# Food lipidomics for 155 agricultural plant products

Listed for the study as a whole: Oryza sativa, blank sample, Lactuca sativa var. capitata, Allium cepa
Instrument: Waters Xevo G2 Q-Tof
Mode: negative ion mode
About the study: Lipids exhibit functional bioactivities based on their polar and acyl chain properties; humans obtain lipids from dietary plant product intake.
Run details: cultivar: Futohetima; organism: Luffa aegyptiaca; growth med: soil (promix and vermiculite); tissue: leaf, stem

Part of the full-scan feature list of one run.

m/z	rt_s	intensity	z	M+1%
536.547	470	3.4e2	-	-
951.504	470	2.7e2	-	-
734.450	470	2.5e2	-	-
561.567	470	4.9e2	-	-
697.479	470	3.4e2	-	-
939.530	470	2.9e2	-	-
691.438	470	7.2e2	-	-
101.933	470	4.5e2	-	-
221.844	470	3.0e2	-	-
159.979	470	2.2e2	-	-
969.780	471	4.4e2	-	-
696.465	471	2.4e2	-	-
954.524	471	2.1e2	-	-
938.538	472	6.3e2	-	-
535.551	472	6.1e2	-	-
693.452	472	7.3e2	1	28
561.562	473	3.2e2	-	-
959.750	473	2.2e2	-	-
134.032	473	2.1e2	-	-
691.429	474	6.3e2	-	-
732.455	474	2.2e2	-	-
199.804	475	5.1e2	-	-
123.055	475	2.8e2	-	-
144.881	475	4.1e2	-	-
953.518	475	2.3e2	-	-
937.532	476	5.1e2	-	-
146.964	476	2.2e2	-	-
107.028	476	2.0e2	-	-
299.204	476	7.4e2	-	-
180.837	476	7.3e2	-	-
697.470	476	3.1e2	-	-
694.460	476	3.4e2	-	-
732.438	476	2.1e2	-	-
180.841	476	5.5e2	-	-
134.036	477	2.8e2	-	-
118.038	477	3.6e2	-	-
142.882	477	2.9e2	-	-
150.065	477	2.2e2	-	-
759.457	477	4.5e2	-	-
124.050	478	4.1e2	-	-
